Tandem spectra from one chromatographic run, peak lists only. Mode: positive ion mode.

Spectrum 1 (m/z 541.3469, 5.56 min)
- 135.092 (127);
- 158.095 (130);
- 206.097 (151);
- 211.131 (740);
- 225.148 (151);
- 227.152 (120);
- 239.161 (110);
- 241.107 (96);
- 244.175 (116);
- 283.269 (346);
- 286.190 (277);
- 314.105 (103);
- 340.323 (445);
- 357.189 (315);
- 366.355 (120);
- 381.167 (123);
- 395.275 (1000);
- 396.290 (103);
- 396.995 (158);
- 398.279 (110);
- 497.291 (158);
- 539.336 (99)

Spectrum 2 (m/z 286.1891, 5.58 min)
- 93.061 (45);
- 131.077 (55);
- 132.079 (57);
- 146.069 (72);
- 147.067 (79);
- 159.074 (45);
- 174.053 (143);
- 175.064 (738);
- 176.066 (71);
- 183.156 (50);
- 186.057 (1000);
- 187.065 (99);
- 188.071 (403);
- 189.076 (81);
- 198.085 (55);
- 199.096 (57);
- 200.076 (109);
- 201.069 (50);
- 216.093 (52);
- 229.164 (50);
- 244.125 (97);
- 284.331 (289)

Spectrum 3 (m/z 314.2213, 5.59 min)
- 147.067 (442);
- 149.137 (338);
- 161.074 (377);
- 161.139 (299);
- 174.050 (766);
- 175.065 (701);
- 176.066 (390);
- 181.100 (286);
- 183.138 (416);
- 186.060 (676);
- 188.074 (962);
- 189.068 (507);
- 201.067 (481);
- 202.094 (403);
- 204.043 (351);
- 213.082 (312);
- 230.189 (221);
- 272.196 (533);
- 277.193 (377);
- 296.328 (299);
- 298.207 (338);
- 312.190 (1000)

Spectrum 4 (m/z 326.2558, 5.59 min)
- 123.124 (233);
- 153.023 (199);
- 156.082 (404);
- 159.068 (863);
- 172.076 (897);
- 184.076 (1000);
- 185.012 (219);
- 185.084 (726);
- 186.092 (370);
- 187.023 (205);
- 190.034 (342);
- 198.087 (301);
- 199.096 (315);
- 203.088 (240);
- 214.125 (219);
- 219.050 (192);
- 244.164 (205);
- 245.102 (377);
- 253.109 (212);
- 255.162 (267);
- 271.114 (390);
- 290.134 (199)

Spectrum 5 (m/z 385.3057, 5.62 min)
- 79.051 (58);
- 81.076 (62);
- 91.053 (53);
- 95.085 (60);
- 97.067 (91);
- 107.087 (46);
- 109.101 (74);
- 111.115 (87);
- 119.090 (48);
- 133.099 (41);
- 135.118 (156);
- 136.124 (51);
- 137.130 (48);
- 145.102 (43);
- 153.126 (226);
- 157.119 (55);
- 159.114 (43);
- 161.132 (265);
- 167.025 (70);
- 324.329 (1000);
- 325.332 (214);
- 382.359 (45)

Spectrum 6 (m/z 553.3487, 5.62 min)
- 169.046 (136);
- 187.062 (69);
- 211.131 (483);
- 212.134 (109);
- 220.022 (34);
- 237.144 (36);
- 239.161 (41);
- 267.161 (39);
- 276.154 (42);
- 300.114 (39);
- 313.095 (53);
- 341.127 (38);
- 349.140 (44);
- 357.189 (1000);
- 358.190 (101);
- 385.215 (48);
- 407.277 (555);
- 408.279 (196);
- 409.289 (106);
- 410.295 (48);
- 437.220 (73);
- 484.847 (50)

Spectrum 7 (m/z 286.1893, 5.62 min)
- 130.072 (61);
- 135.062 (45);
- 146.065 (164);
- 147.069 (47);
- 158.063 (47);
- 161.050 (42);
- 169.017 (67);
- 174.071 (49);
- 175.065 (494);
- 176.083 (59);
- 186.057 (1000);
- 187.064 (45);
- 188.074 (227);
- 189.082 (42);
- 198.096 (49);
- 200.074 (47);
- 201.085 (61);
- 202.080 (51);
- 214.095 (57);
- 246.871 (83);
- 271.240 (43);
- 284.329 (162)

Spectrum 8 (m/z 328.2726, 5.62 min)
- 157.111 (90);
- 159.068 (661);
- 163.062 (118);
- 169.086 (118);
- 172.076 (173);
- 173.094 (90);
- 174.092 (138);
- 175.035 (87);
- 184.074 (121);
- 185.094 (284);
- 186.109 (156);
- 188.074 (114);
- 193.051 (107);
- 197.048 (204);
- 203.094 (125);
- 207.049 (104);
- 209.090 (132);
- 237.115 (107);
- 263.103 (128);
- 298.218 (90);
- 314.234 (114);
- 326.247 (1000)

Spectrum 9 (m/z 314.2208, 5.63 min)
- 109.105 (291);
- 146.059 (465);
- 170.112 (228);
- 175.070 (457);
- 186.059 (1000);
- 188.075 (591);
- 189.071 (157);
- 200.083 (150);
- 201.076 (236);
- 202.081 (260);
- 203.024 (236);
- 206.188 (236);
- 212.115 (157);
- 226.086 (173);
- 244.135 (189);
- 260.072 (150);
- 271.187 (189);
- 296.328 (276);
- 312.079 (213);
- 312.198 (299);
- 312.275 (299);
- 312.361 (173)

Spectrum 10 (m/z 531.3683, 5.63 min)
- 69.074 (108);
- 80.058 (56);
- 81.072 (73);
- 95.085 (190);
- 97.067 (60);
- 107.090 (68);
- 111.115 (81);
- 115.077 (73);
- 119.088 (134);
- 133.103 (81);
- 135.120 (368);
- 137.133 (195);
- 138.137 (98);
- 153.129 (1000);
- 155.142 (136);
- 161.132 (601);
- 163.147 (81);
- 171.138 (520);
- 172.147 (65);
- 179.145 (388);
- 181.164 (64);
- 199.171 (73)

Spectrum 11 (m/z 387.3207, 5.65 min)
- 58.925 (73);
- 71.086 (45);
- 81.070 (71);
- 85.102 (62);
- 93.074 (125);
- 107.089 (45);
- 109.098 (88);
- 121.102 (82);
- 127.152 (56);
- 137.125 (62);
- 153.126 (116);
- 154.129 (47);
- 155.056 (67);
- 161.131 (50);
- 203.070 (62);
- 313.241 (56);
- 324.328 (1000);
- 325.326 (349);
- 326.348 (114);
- 347.238 (52);
- 348.236 (56);
- 384.353 (45)

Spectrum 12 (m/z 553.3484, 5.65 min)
- 85.028 (121);
- 153.136 (168);
- 211.131 (1000);
- 229.830 (121);
- 239.102 (195);
- 243.051 (125);
- 287.186 (144);
- 313.094 (133);
- 314.099 (160);
- 317.133 (125);
- 327.293 (129);
- 357.184 (980);
- 383.201 (598);
- 385.211 (359);
- 407.279 (976);
- 408.292 (184);
- 409.295 (723);
- 410.298 (223);
- 425.230 (129);
- 437.244 (144);
- 466.272 (133);
- 535.338 (148)

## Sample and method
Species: Pseudomonas aeruginosa
Mass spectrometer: microTOF LC
Sample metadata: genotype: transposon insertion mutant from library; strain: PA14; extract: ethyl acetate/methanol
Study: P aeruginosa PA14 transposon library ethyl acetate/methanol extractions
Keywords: proteomics
